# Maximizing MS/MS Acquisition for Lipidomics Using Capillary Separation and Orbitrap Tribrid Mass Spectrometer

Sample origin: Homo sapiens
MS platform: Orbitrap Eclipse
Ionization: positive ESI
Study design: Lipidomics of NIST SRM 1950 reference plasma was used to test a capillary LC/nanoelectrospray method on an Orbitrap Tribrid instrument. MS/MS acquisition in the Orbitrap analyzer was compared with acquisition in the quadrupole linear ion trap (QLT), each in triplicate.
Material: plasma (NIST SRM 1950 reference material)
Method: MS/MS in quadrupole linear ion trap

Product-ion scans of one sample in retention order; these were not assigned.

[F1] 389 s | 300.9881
| mz | Height |
| --- | --- |
| 81.011 | 25.54 |
| 86.096 | 100.00 |
| 102.139 | 35.52 |
| 105.013 | 47.28 |
| 123.085 | 50.47 |
| 124.162 | 31.41 |
| 143.022 | 24.81 |
| 202.103 | 29.53 |
| 216.114 | 55.50 |
| 241.978 | 91.19 |

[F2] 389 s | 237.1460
| mz | Height |
| --- | --- |
| 56.947 | 39.66 |
| 58.937 | 66.57 |
| 81.000 | 35.22 |
| 90.950 | 100.00 |
| 93.089 | 34.99 |
| 95.080 | 42.34 |
| 121.154 | 46.16 |
| 177.013 | 34.05 |
| 191.173 | 45.02 |
| 201.229 | 34.45 |

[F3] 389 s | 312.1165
| mz | Height |
| --- | --- |
| 80.962 | 10.38 |
| 90.944 | 25.29 |
| 176.061 | 100.00 |
| 221.218 | 37.23 |
| 222.137 | 30.32 |
| 225.038 | 13.15 |
| 226.001 | 16.60 |
| 238.975 | 23.17 |
| 240.033 | 54.59 |
| 264.091 | 64.16 |

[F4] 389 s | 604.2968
| mz | Height |
| --- | --- |
| 81.067 | 24.44 |
| 101.934 | 32.88 |
| 123.046 | 43.41 |
| 158.990 | 55.89 |
| 216.164 | 90.90 |
| 246.023 | 89.07 |
| 360.228 | 70.94 |
| 390.129 | 92.74 |
| 504.204 | 67.88 |
| 568.293 | 100.00 |

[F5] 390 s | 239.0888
| mz | Height |
| --- | --- |
| 56.924 | 14.93 |
| 73.030 | 42.06 |
| 81.007 | 12.16 |
| 89.013 | 36.73 |
| 90.961 | 97.39 |
| 95.055 | 18.12 |
| 105.086 | 24.82 |
| 111.006 | 12.33 |
| 193.033 | 13.63 |
| 221.084 | 100.00 |

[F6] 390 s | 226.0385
| mz | Height |
| --- | --- |
| 54.934 | 56.58 |
| 57.009 | 3.05 |
| 62.890 | 2.66 |
| 68.957 | 4.68 |
| 79.020 | 6.71 |
| 81.043 | 21.32 |
| 95.117 | 3.52 |
| 104.994 | 100.00 |
| 117.029 | 7.98 |
| 146.980 | 6.95 |

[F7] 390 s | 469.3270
| mz | Height |
| --- | --- |
| 86.112 | 4.40 |
| 90.913 | 3.94 |
| 102.087 | 100.00 |
| 123.093 | 21.02 |
| 168.165 | 16.68 |
| 184.174 | 8.33 |
| 286.200 | 11.21 |
| 288.978 | 3.57 |
| 329.208 | 15.87 |
| 369.203 | 23.20 |

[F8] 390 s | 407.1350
| mz | Height |
| --- | --- |
| 80.946 | 10.55 |
| 90.995 | 10.00 |
| 105.037 | 5.96 |
| 134.980 | 100.00 |
| 158.877 | 6.93 |
| 203.049 | 27.98 |
| 270.900 | 34.35 |
| 292.752 | 8.66 |
| 310.934 | 9.27 |
| 338.913 | 8.98 |

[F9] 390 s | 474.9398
| mz | Height |
| --- | --- |
| 90.899 | 24.21 |
| 135.008 | 100.00 |
| 158.984 | 26.12 |
| 202.928 | 19.35 |
| 217.126 | 16.67 |
| 226.890 | 41.24 |
| 240.920 | 19.40 |
| 270.876 | 89.70 |
| 292.905 | 24.82 |
| 338.989 | 23.84 |

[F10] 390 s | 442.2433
| mz | Height |
| --- | --- |
| 81.095 | 8.63 |
| 123.079 | 56.44 |
| 158.977 | 8.10 |
| 202.060 | 14.28 |
| 216.137 | 100.00 |
| 228.085 | 96.60 |
| 242.063 | 10.53 |
| 285.119 | 17.45 |
| 301.060 | 8.51 |
| 335.234 | 30.31 |

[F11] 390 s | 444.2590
| mz | Height |
| --- | --- |
| 56.969 | 7.64 |
| 71.032 | 10.02 |
| 86.094 | 5.04 |
| 123.122 | 7.95 |
| 139.064 | 12.73 |
| 185.075 | 22.40 |
| 203.077 | 100.00 |
| 216.015 | 9.82 |
| 230.174 | 9.52 |
| 444.256 | 13.87 |

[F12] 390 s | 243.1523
| mz | Height |
| --- | --- |
| 57.007 | 16.93 |
| 62.035 | 14.23 |
| 81.085 | 22.08 |
| 85.087 | 16.24 |
| 102.038 | 100.00 |
| 123.120 | 37.18 |
| 143.085 | 26.20 |
| 145.006 | 14.38 |
| 193.140 | 16.16 |
| 202.036 | 30.13 |

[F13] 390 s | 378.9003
| mz | Height |
| --- | --- |
| 80.947 | 99.46 |
| 106.966 | 67.14 |
| 123.152 | 77.39 |
| 142.965 | 79.10 |
| 174.969 | 71.88 |
| 201.939 | 64.79 |
| 216.136 | 52.10 |
| 242.993 | 100.00 |
| 250.044 | 65.72 |
| 310.845 | 94.29 |

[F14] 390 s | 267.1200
| mz | Height |
| --- | --- |
| 56.974 | 26.59 |
| 80.915 | 100.00 |
| 82.900 | 49.76 |
| 84.951 | 31.14 |
| 95.039 | 21.12 |
| 99.049 | 33.80 |
| 140.941 | 25.81 |
| 179.068 | 23.80 |
| 188.929 | 24.92 |
| 209.125 | 29.07 |

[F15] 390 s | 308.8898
| mz | Height |
| --- | --- |
| 58.936 | 25.10 |
| 80.959 | 8.74 |
| 91.030 | 55.22 |
| 105.076 | 100.00 |
| 135.053 | 7.51 |
| 173.058 | 12.06 |
| 190.972 | 8.59 |
| 222.986 | 8.08 |
| 240.875 | 30.03 |
| 249.014 | 10.28 |

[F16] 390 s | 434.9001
| mz | Height |
| --- | --- |
| 80.965 | 59.81 |
| 90.985 | 51.32 |
| 98.974 | 49.24 |
| 102.105 | 42.29 |
| 104.944 | 59.03 |
| 123.107 | 45.73 |
| 202.150 | 100.00 |
| 230.975 | 75.34 |
| 241.012 | 44.51 |
| 334.808 | 61.82 |

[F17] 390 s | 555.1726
| mz | Height |
| --- | --- |
| 80.951 | 42.89 |
| 216.901 | 89.91 |
| 227.015 | 100.00 |
| 230.957 | 88.38 |
| 241.055 | 42.55 |
| 298.310 | 48.66 |
| 298.874 | 43.85 |
| 350.989 | 48.26 |
| 367.011 | 57.11 |
| 423.345 | 54.18 |

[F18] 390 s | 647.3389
| mz | Height |
| --- | --- |
| 123.054 | 25.76 |
| 159.017 | 5.08 |
| 176.116 | 2.92 |
| 201.939 | 7.45 |
| 216.155 | 100.00 |
| 242.074 | 3.20 |
| 298.186 | 6.35 |
| 386.299 | 15.42 |
| 433.269 | 65.77 |
| 459.272 | 3.19 |

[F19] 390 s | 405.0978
| mz | Height |
| --- | --- |
| 64.917 | 46.83 |
| 80.932 | 100.00 |
| 90.985 | 57.86 |
| 104.936 | 98.88 |
| 134.968 | 58.15 |
| 142.971 | 46.92 |
| 165.009 | 45.70 |
| 200.924 | 60.01 |
| 216.987 | 40.84 |
| 230.923 | 65.82 |

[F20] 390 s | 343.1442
| mz | Height |
| --- | --- |
| 81.015 | 100.00 |
| 90.979 | 45.17 |
| 102.046 | 14.28 |
| 123.147 | 26.61 |
| 143.104 | 22.55 |
| 148.993 | 10.74 |
| 158.920 | 19.93 |
| 163.061 | 18.57 |
| 202.182 | 33.57 |
| 219.925 | 11.68 |

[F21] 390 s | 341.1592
| mz | Height |
| --- | --- |
| 54.991 | 14.97 |
| 80.932 | 20.20 |
| 91.082 | 100.00 |
| 99.120 | 80.62 |
| 146.871 | 18.24 |
| 204.966 | 24.58 |
| 209.026 | 19.85 |
| 244.938 | 15.48 |
| 272.965 | 31.67 |
| 325.013 | 38.84 |

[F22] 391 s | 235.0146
| mz | Height |
| --- | --- |
| 57.041 | 99.08 |
| 81.058 | 9.45 |
| 86.087 | 17.60 |
| 91.022 | 5.78 |
| 101.051 | 6.13 |
| 102.049 | 19.89 |
| 123.109 | 15.90 |
| 177.071 | 6.35 |
| 179.083 | 100.00 |
| 217.087 | 11.32 |

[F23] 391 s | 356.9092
| mz | Height |
| --- | --- |
| 81.034 | 29.81 |
| 90.955 | 100.00 |
| 123.088 | 36.96 |
| 143.084 | 72.31 |
| 158.940 | 24.77 |
| 202.083 | 27.49 |
| 216.133 | 56.79 |
| 220.878 | 94.48 |
| 250.100 | 32.15 |
| 288.925 | 34.72 |

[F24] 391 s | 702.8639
| mz | Height |
| --- | --- |
| 90.948 | 5.06 |
| 158.950 | 16.94 |
| 216.959 | 2.99 |
| 226.878 | 100.00 |
| 294.853 | 6.69 |
| 362.873 | 20.61 |
| 382.769 | 2.73 |
| 430.870 | 11.62 |
| 448.813 | 4.32 |
| 498.957 | 2.90 |

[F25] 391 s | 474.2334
| mz | Height |
| --- | --- |
| 99.028 | 4.54 |
| 102.045 | 6.19 |
| 133.047 | 4.14 |
| 133.951 | 6.94 |
| 158.961 | 16.21 |
| 176.141 | 6.09 |
| 209.975 | 4.19 |
| 216.138 | 100.00 |
| 242.155 | 5.56 |
| 260.135 | 69.29 |

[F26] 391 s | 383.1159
| mz | Height |
| --- | --- |
| 80.949 | 8.39 |
| 126.101 | 9.33 |
| 135.042 | 20.20 |
| 188.981 | 7.90 |
| 202.973 | 100.00 |
| 216.035 | 14.16 |
| 241.970 | 26.12 |
| 246.957 | 11.05 |
| 268.937 | 7.16 |
| 315.001 | 9.64 |

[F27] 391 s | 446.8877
| mz | Height |
| --- | --- |
| 80.901 | 25.10 |
| 91.007 | 39.75 |
| 106.907 | 32.06 |
| 134.941 | 38.65 |
| 174.940 | 63.04 |
| 242.917 | 100.00 |
| 252.735 | 27.03 |
| 310.992 | 84.72 |
| 342.978 | 26.05 |
| 360.960 | 99.41 |

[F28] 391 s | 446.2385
| mz | Height |
| --- | --- |
| 73.045 | 23.60 |
| 91.111 | 31.35 |
| 99.025 | 91.11 |
| 102.077 | 18.90 |
| 123.117 | 20.23 |
| 148.907 | 17.37 |
| 202.152 | 19.09 |
| 246.049 | 20.15 |
| 358.990 | 38.84 |
| 360.015 | 100.00 |

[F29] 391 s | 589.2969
| mz | Height |
| --- | --- |
| 90.933 | 5.59 |
| 123.104 | 30.62 |
| 159.035 | 8.50 |
| 202.142 | 9.85 |
| 216.194 | 100.00 |
| 248.948 | 31.06 |
| 328.173 | 12.69 |
| 375.267 | 69.27 |
| 385.292 | 7.15 |
| 401.223 | 8.08 |

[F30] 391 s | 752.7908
| mz | Height |
| --- | --- |
| 216.858 | 52.44 |
| 218.866 | 64.11 |
| 226.986 | 100.00 |
| 298.700 | 15.81 |
| 344.777 | 17.57 |
| 352.770 | 18.02 |
| 354.755 | 30.59 |
| 412.671 | 28.27 |
| 422.918 | 27.71 |
| 480.783 | 16.55 |

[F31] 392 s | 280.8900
| mz | Height |
| --- | --- |
| 80.982 | 30.03 |
| 82.925 | 100.00 |
| 90.917 | 50.41 |
| 144.926 | 61.24 |
| 151.022 | 20.88 |
| 212.988 | 29.14 |
| 221.063 | 25.33 |
| 223.035 | 26.92 |
| 235.001 | 36.02 |
| 267.037 | 50.48 |

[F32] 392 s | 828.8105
| mz | Height |
| --- | --- |
| 216.941 | 54.69 |
| 226.956 | 100.00 |
| 352.691 | 31.03 |
| 353.071 | 27.88 |
| 361.061 | 12.84 |
| 362.887 | 29.98 |
| 420.928 | 49.51 |
| 431.131 | 12.29 |
| 528.898 | 15.03 |
| 566.661 | 11.20 |

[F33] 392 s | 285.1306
| mz | Height |
| --- | --- |
| 57.007 | 4.78 |
| 80.997 | 100.00 |
| 90.996 | 34.57 |
| 98.994 | 4.67 |
| 142.076 | 4.91 |
| 144.030 | 5.22 |
| 148.938 | 14.82 |
| 158.912 | 4.74 |
| 159.901 | 6.17 |
| 268.979 | 5.78 |

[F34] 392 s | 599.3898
| mz | Height |
| --- | --- |
| 84.087 | 13.18 |
| 102.073 | 34.84 |
| 123.096 | 16.05 |
| 166.124 | 15.50 |
| 184.178 | 97.68 |
| 216.108 | 78.95 |
| 298.152 | 100.00 |
| 302.252 | 18.59 |
| 385.270 | 36.76 |
| 499.258 | 30.86 |

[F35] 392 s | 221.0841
| mz | Height |
| --- | --- |
| 72.976 | 30.37 |
| 75.023 | 7.97 |
| 90.999 | 25.76 |
| 93.043 | 12.34 |
| 94.997 | 6.76 |
| 121.051 | 6.51 |
| 149.058 | 100.00 |
| 177.033 | 8.25 |
| 204.988 | 18.75 |
| 208.980 | 9.29 |

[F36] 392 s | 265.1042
| mz | Height |
| --- | --- |
| 80.982 | 100.00 |
| 98.984 | 36.82 |
| 102.070 | 44.53 |
| 123.128 | 24.48 |
| 129.003 | 45.85 |
| 135.008 | 28.32 |
| 145.043 | 44.56 |
| 158.936 | 41.04 |
| 202.039 | 25.81 |
| 223.153 | 19.25 |

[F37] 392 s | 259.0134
| mz | Height |
| --- | --- |
| 80.925 | 57.63 |
| 82.887 | 23.31 |
| 101.018 | 25.38 |
| 129.058 | 38.86 |
| 158.922 | 83.36 |
| 166.848 | 32.12 |
| 191.086 | 100.00 |
| 213.012 | 52.75 |
| 215.037 | 83.54 |
| 241.069 | 26.64 |

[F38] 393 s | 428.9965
| mz | Height |
| --- | --- |
| 91.018 | 48.46 |
| 98.951 | 62.94 |
| 104.989 | 64.45 |
| 172.970 | 34.28 |
| 208.866 | 22.05 |
| 225.053 | 27.83 |
| 240.971 | 91.41 |
| 248.937 | 25.44 |
| 292.934 | 44.56 |
| 358.972 | 100.00 |

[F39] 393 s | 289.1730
| mz | Height |
| --- | --- |
| 80.943 | 3.63 |
| 87.963 | 4.97 |
| 90.988 | 100.00 |
| 99.011 | 6.58 |
| 104.993 | 5.94 |
| 148.009 | 70.51 |
| 166.107 | 43.63 |
| 168.895 | 5.04 |
| 188.973 | 3.81 |
| 220.933 | 13.09 |

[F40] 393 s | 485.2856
| mz | Height |
| --- | --- |
| 84.070 | 4.91 |
| 101.999 | 65.27 |
| 123.106 | 7.16 |
| 128.022 | 3.64 |
| 184.165 | 100.00 |
| 202.190 | 4.85 |
| 284.266 | 3.02 |
| 302.144 | 21.26 |
| 345.166 | 3.92 |
| 385.334 | 27.06 |

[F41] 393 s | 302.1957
| mz | Height |
| --- | --- |
| 90.964 | 27.81 |
| 98.990 | 24.62 |
| 102.080 | 100.00 |
| 103.089 | 36.60 |
| 123.061 | 30.62 |
| 202.189 | 20.29 |
| 234.992 | 27.00 |
| 243.013 | 18.55 |
| 244.853 | 33.62 |
| 285.127 | 16.81 |

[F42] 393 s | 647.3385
| mz | Height |
| --- | --- |
| 123.113 | 37.11 |
| 124.000 | 9.23 |
| 175.899 | 8.50 |
| 202.096 | 14.56 |
| 216.148 | 100.00 |
| 217.126 | 63.87 |
| 243.181 | 7.98 |
| 433.253 | 42.55 |
| 434.254 | 94.04 |
| 601.504 | 12.33 |

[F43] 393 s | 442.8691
| mz | Height |
| --- | --- |
| 91.017 | 83.30 |
| 158.910 | 42.97 |
| 171.026 | 59.42 |
| 190.997 | 25.39 |
| 221.010 | 48.71 |
| 238.960 | 100.00 |
| 249.020 | 52.69 |
| 299.073 | 25.07 |
| 306.997 | 32.64 |
| 375.020 | 21.69 |

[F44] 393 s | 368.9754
| mz | Height |
| --- | --- |
| 90.987 | 18.59 |
| 96.944 | 13.85 |
| 104.987 | 32.67 |
| 149.074 | 100.00 |
| 167.068 | 81.15 |
| 233.023 | 19.74 |
| 240.868 | 15.22 |
| 281.050 | 18.62 |
| 299.007 | 94.73 |
| 327.246 | 24.68 |

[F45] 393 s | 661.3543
| mz | Height |
| --- | --- |
| 89.055 | 12.19 |
| 102.082 | 100.00 |
| 133.016 | 14.39 |
| 184.014 | 27.29 |
| 216.049 | 9.01 |
| 382.054 | 8.56 |
| 447.355 | 9.66 |
| 464.181 | 8.72 |
| 561.261 | 76.34 |
| 614.494 | 12.13 |

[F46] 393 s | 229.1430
| mz | Height |
| --- | --- |
| 55.032 | 17.06 |
| 68.902 | 22.12 |
| 88.064 | 15.10 |
| 90.927 | 31.05 |
| 92.915 | 13.22 |
| 95.110 | 13.26 |
| 100.056 | 100.00 |
| 108.071 | 18.44 |
| 114.041 | 16.20 |
| 115.029 | 16.92 |

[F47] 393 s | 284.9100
| mz | Height |
| --- | --- |
| 62.884 | 2.93 |
| 80.926 | 100.00 |
| 90.937 | 35.21 |
| 99.057 | 3.52 |
| 123.053 | 4.03 |
| 143.098 | 3.11 |
| 149.002 | 14.69 |
| 159.012 | 4.69 |
| 159.942 | 4.17 |
| 217.044 | 4.67 |

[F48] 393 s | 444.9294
| mz | Height |
| --- | --- |
| 73.043 | 33.47 |
| 91.025 | 61.33 |
| 104.936 | 30.42 |
| 158.918 | 29.05 |
| 172.920 | 28.56 |
| 226.955 | 21.29 |
| 240.957 | 56.54 |
| 330.933 | 20.92 |
| 341.005 | 25.00 |
| 359.023 | 100.00 |

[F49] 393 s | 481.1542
| mz | Height |
| --- | --- |
| 82.952 | 33.73 |
| 91.022 | 56.24 |
| 158.963 | 50.87 |
| 208.932 | 49.18 |
| 216.868 | 86.48 |
| 218.864 | 100.00 |
| 226.946 | 64.67 |
| 230.861 | 43.94 |
| 276.960 | 36.23 |
| 298.887 | 33.88 |

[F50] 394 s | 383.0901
| mz | Height |
| --- | --- |
| 80.870 | 7.92 |
| 135.049 | 18.54 |
| 188.948 | 9.26 |
| 202.983 | 100.00 |
| 242.061 | 9.48 |
| 244.847 | 5.35 |
| 246.807 | 8.78 |
| 256.903 | 5.26 |
| 314.851 | 7.15 |
| 342.940 | 5.32 |

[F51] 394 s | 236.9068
| mz | Height |
| --- | --- |
| 57.083 | 26.63 |
| 58.945 | 27.62 |
| 90.977 | 100.00 |
| 109.101 | 19.53 |
| 133.043 | 19.47 |
| 176.924 | 36.76 |
| 179.028 | 18.32 |
| 191.001 | 22.51 |
| 219.172 | 32.60 |
| 220.073 | 24.37 |

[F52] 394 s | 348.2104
| mz | Height |
| --- | --- |
| 80.997 | 7.03 |
| 82.904 | 9.67 |
| 84.061 | 7.17 |
| 144.902 | 12.98 |
| 146.969 | 7.01 |
| 184.181 | 89.70 |
| 185.162 | 100.00 |
| 191.077 | 6.40 |
| 212.943 | 11.35 |
| 228.984 | 9.13 |

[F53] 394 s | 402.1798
| mz | Height |
| --- | --- |
| 80.897 | 49.00 |
| 90.984 | 42.87 |
| 99.056 | 60.64 |
| 123.109 | 55.03 |
| 171.082 | 37.35 |
| 222.130 | 52.83 |
| 225.071 | 78.61 |
| 226.036 | 100.00 |
| 240.174 | 73.68 |
| 296.111 | 76.42 |

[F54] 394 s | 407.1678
| mz | Height |
| --- | --- |
| 80.960 | 8.05 |
| 90.982 | 11.70 |
| 134.993 | 100.00 |
| 158.874 | 7.41 |
| 203.054 | 23.82 |
| 220.990 | 6.67 |
| 270.949 | 28.17 |
| 288.886 | 7.21 |
| 293.036 | 6.29 |
| 338.854 | 8.76 |

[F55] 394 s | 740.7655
| mz | Height |
| --- | --- |
| 81.013 | 21.83 |
| 90.968 | 18.52 |
| 206.820 | 22.78 |
| 216.881 | 100.00 |
| 226.959 | 25.27 |
| 265.199 | 19.80 |
| 332.937 | 16.71 |
| 342.810 | 36.57 |
| 400.721 | 22.38 |
| 546.832 | 19.24 |

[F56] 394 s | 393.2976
| mz | Height |
| --- | --- |
| 80.934 | 41.21 |
| 102.046 | 60.74 |
| 123.165 | 80.86 |
| 143.000 | 100.00 |
| 184.024 | 27.49 |
| 200.106 | 33.72 |
| 202.153 | 65.48 |
| 216.014 | 53.47 |
| 265.250 | 38.75 |
| 287.195 | 28.54 |

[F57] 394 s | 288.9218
| mz | Height |
| --- | --- |
| 80.983 | 6.02 |
| 90.963 | 100.00 |
| 99.041 | 4.79 |
| 105.000 | 7.18 |
| 148.103 | 21.31 |
| 162.947 | 4.10 |
| 165.996 | 14.11 |
| 168.963 | 2.70 |
| 220.932 | 15.11 |
| 228.949 | 3.92 |

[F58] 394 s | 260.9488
| mz | Height |
| --- | --- |
| 80.874 | 86.67 |
| 82.979 | 7.13 |
| 120.050 | 12.48 |
| 123.028 | 7.09 |
| 132.942 | 6.18 |
| 134.917 | 100.00 |
| 140.943 | 6.00 |
| 177.030 | 7.88 |
| 202.991 | 9.30 |
| 219.068 | 6.08 |

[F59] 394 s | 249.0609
| mz | Height |
| --- | --- |
| 57.001 | 48.60 |
| 58.954 | 29.36 |
| 80.941 | 24.57 |
| 107.095 | 37.73 |
| 117.994 | 53.06 |
| 118.958 | 24.48 |
| 161.079 | 100.00 |
| 191.040 | 88.51 |
| 193.059 | 90.00 |
| 220.997 | 48.35 |

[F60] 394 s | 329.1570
| mz | Height |
| --- | --- |
| 81.011 | 53.96 |
| 99.010 | 100.00 |
| 105.024 | 16.09 |
| 123.069 | 34.52 |
| 134.918 | 97.51 |
| 183.075 | 19.68 |
| 197.071 | 19.58 |
| 203.019 | 94.82 |
| 255.164 | 25.02 |
| 270.838 | 22.81 |
